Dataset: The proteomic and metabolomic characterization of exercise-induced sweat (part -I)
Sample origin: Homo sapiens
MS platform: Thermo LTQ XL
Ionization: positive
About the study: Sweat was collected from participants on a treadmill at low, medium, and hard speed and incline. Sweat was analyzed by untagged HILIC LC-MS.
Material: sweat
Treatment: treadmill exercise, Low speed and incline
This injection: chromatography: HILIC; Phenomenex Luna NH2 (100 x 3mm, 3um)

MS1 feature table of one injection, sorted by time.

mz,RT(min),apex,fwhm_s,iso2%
72.081,0.02,1.1e5,2,-
409.149,0.06,9.2e4,2,-
217.104,0.08,1.3e5,3,-
186.894,0.10,1.3e5,1,-
195.122,0.11,1.3e5,3,-
72.081,0.18,8.1e4,2,-
86.096,0.22,8.3e4,1,-
74.060,0.23,1.2e5,2,-
90.055,0.23,1.1e5,2,-
87.091,0.28,1.3e5,4,-
74.060,0.28,1.2e5,2,-
217.104,0.29,1.4e5,1,-
75.099,0.33,8.5e4,1,-
90.055,0.36,9.7e4,3,-
217.105,0.38,1.3e5,3,-
87.091,0.42,1.3e5,3,-
73.076,0.43,1.1e5,1,-
90.055,0.46,1.0e5,2,-
124.087,0.46,1.3e5,4,-
195.122,0.47,1.3e5,4,-
87.091,0.48,1.1e5,3,-
75.099,0.48,9.2e4,1,-
180.159,0.58,1.4e5,1,-
90.055,0.61,1.2e5,5,-
295.166,0.61,1.3e5,1,-
87.091,0.69,1.3e5,7,-
72.081,0.74,9.5e4,1,-
144.982,0.75,1.1e5,2,-
186.904,0.76,8.6e4,1,-
124.087,0.77,9.8e4,4,-
87.091,0.82,1.2e5,1,-
124.086,0.84,1.2e5,2,-
288.290,0.84,1.1e5,2,-
81.987,0.89,1.3e5,2,-
186.880,0.95,1.3e5,1,-
87.091,0.97,1.2e5,3,-
90.055,1.05,9.3e4,1,-
186.867,1.10,1.4e5,1,-
124.087,1.13,1.3e5,3,-
86.096,1.15,1.3e5,4,-
124.087,1.18,1.1e5,1,-
73.076,1.20,8.0e4,1,-
74.060,1.28,1.0e5,3,-
195.122,1.29,1.3e5,3,-
195.122,1.32,1.2e5,3,-
74.060,1.35,9.7e4,3,-
186.881,1.38,1.3e5,1,-
150.112,1.39,1.3e5,2,-
164.129,1.42,8.4e4,1,-
186.878,1.44,1.3e5,1,-
186.862,1.44,1.1e5,1,-
73.076,1.48,1.0e5,2,-
87.091,1.52,1.2e5,3,-
83.060,1.53,1.1e5,1,-
90.055,1.53,1.1e5,1,-
86.096,1.57,1.2e5,1,-
90.055,1.63,8.5e4,2,-
186.881,1.65,1.3e5,4,-
87.091,1.67,1.3e5,4,-
104.107,1.67,1.3e5,2,-
186.853,1.69,1.1e5,2,-
75.099,1.70,8.6e4,1,-
73.076,1.74,9.4e4,1,-
83.060,1.74,8.5e4,4,-
124.086,1.81,1.2e5,3,-
86.096,1.82,9.7e4,2,-
87.091,1.88,1.3e5,7,-
86.096,1.94,1.0e5,7,-
186.890,1.96,1.3e5,1,-
90.055,1.96,9.8e4,1,-
186.873,1.97,1.3e5,1,-
83.060,2.06,8.5e4,3,-
124.087,2.11,1.2e5,4,-
83.060,2.13,9.3e4,1,-
124.086,2.23,1.2e5,2,-
139.050,2.24,1.2e5,6,-
90.055,2.25,1.1e5,1,-
86.096,2.28,1.0e5,2,-
195.123,2.28,1.2e5,2,-
124.087,2.31,1.4e5,6,-
72.081,2.36,9.2e4,1,-
86.096,2.38,1.2e5,1,-
409.149,2.38,1.3e5,2,-
87.091,2.38,1.4e5,13,-
90.055,2.43,1.3e5,2,-
124.087,2.44,1.3e5,2,-
86.096,2.44,1.0e5,2,-
124.086,2.48,1.3e5,3,-
139.050,2.49,1.3e5,5,-
90.091,2.51,1.2e5,6,-
124.086,2.54,1.1e5,2,-
139.049,2.57,1.2e5,4,-
75.100,2.61,1.2e5,3,-
116.090,2.63,1.2e5,1,-
90.091,2.66,1.3e5,2,-
87.091,2.66,1.1e5,4,-
70.065,2.69,1.3e5,1,-
90.091,2.69,9.1e4,2,-
186.881,2.73,1.2e5,1,-
87.092,2.74,1.3e5,3,-
90.091,2.75,1.1e5,2,-
90.055,2.75,1.1e5,1,-
186.894,2.75,1.0e5,2,-
61.039,2.76,1.4e5,4,-
90.055,2.78,9.4e4,1,-
90.091,2.79,9.6e4,2,-
174.014,2.87,1.0e5,1,-
90.091,2.89,9.5e4,2,-
83.060,2.92,1.3e5,2,-
90.054,2.92,9.3e4,1,-
61.039,2.94,1.2e5,5,-
83.060,3.07,1.2e5,2,-
61.039,3.12,1.2e5,2,-
73.076,3.13,9.2e4,2,-
90.055,3.15,1.2e5,2,-
217.104,3.23,1.3e5,8,-
90.055,3.26,9.9e4,4,-
73.076,3.29,1.2e5,2,-
61.039,3.30,1.1e5,1,-
90.055,3.39,1.2e5,1,-
86.096,3.41,1.2e5,4,-
87.091,3.41,1.3e5,4,-
90.091,3.42,1.1e5,1,-
124.087,3.44,9.7e4,3,-
217.106,3.45,1.2e5,2,-
90.055,3.46,1.1e5,3,-
84.911,3.48,1.2e5,5,-
75.100,3.48,7.1e4,1,-
217.105,3.49,1.2e5,2,-
87.091,3.49,1.0e5,1,-
124.087,3.51,1.1e5,2,-
90.055,3.52,1.3e5,2,-
87.092,3.52,9.9e4,1,-
61.040,3.53,9.5e4,1,-
87.091,3.56,8.8e4,1,-
86.096,3.61,1.4e5,4,-
90.055,3.63,9.0e4,2,-
176.113,3.67,1.3e5,1,-
195.123,3.70,1.2e5,2,-
86.096,3.72,1.1e5,4,-
74.060,3.78,1.3e5,9,-
233.078,3.78,1.3e5,1,-
86.096,3.78,1.0e5,3,-
61.039,3.79,9.8e4,2,-
292.845,3.83,1.3e5,2,-
90.055,3.92,9.3e4,2,-
72.081,3.93,9.5e4,1,-
156.071,3.96,9.5e4,1,-
233.079,3.98,1.3e5,2,-
72.080,4.05,9.6e4,2,-
90.055,4.09,1.4e5,5,-
292.845,4.09,1.2e5,2,-
90.055,4.16,1.2e5,3,-
86.096,4.16,1.3e5,1,-
268.020,4.21,1.3e5,6,-
174.084,4.21,1.2e5,4,-
72.081,4.24,9.9e4,2,-
124.087,4.26,1.2e5,2,-
191.105,4.28,1.1e5,2,-
72.080,4.34,1.0e5,1,-
122.924,4.36,1.1e5,2,-
86.096,4.40,1.1e5,2,-
124.087,4.41,1.1e5,2,-
86.096,4.47,1.0e5,1,-
86.096,4.51,8.3e4,2,-
233.079,4.54,1.2e5,2,-
124.087,4.55,1.2e5,3,-
74.060,4.55,1.1e5,3,-
72.081,4.56,1.1e5,4,-
78.031,4.70,1.3e5,2,-
242.925,4.71,1.1e5,1,-
81.987,4.72,1.3e5,4,-
74.060,4.85,1.3e5,1,-
124.100,4.87,1.2e5,7,-
73.076,4.99,9.4e4,1,-
90.091,5.04,1.3e5,4,-
195.122,5.06,8.7e4,2,-
186.875,5.09,1.3e5,1,-
90.091,5.19,1.1e5,3,-
164.029,5.21,9.8e4,3,-
72.080,5.23,1.0e5,3,-
124.100,5.23,1.1e5,1,-
124.086,5.24,1.3e5,2,-
132.003,5.25,1.1e5,1,-
90.091,5.27,1.1e5,2,-
86.096,5.28,1.1e5,5,-
195.122,5.29,1.4e5,13,-
73.076,5.32,1.3e5,2,-
124.100,5.33,1.1e5,4,-
72.081,5.35,8.7e4,1,-
90.091,5.35,1.3e5,6,-
73.076,5.36,8.6e4,1,-
115.086,5.38,9.1e4,1,-
195.123,5.41,1.1e5,3,-
134.018,5.43,1.3e5,1,-
409.150,5.45,1.3e5,5,-
124.100,5.49,1.2e5,3,-
158.964,5.51,1.0e5,2,-
124.087,5.51,1.0e5,2,-
90.976,5.55,1.2e5,2,-
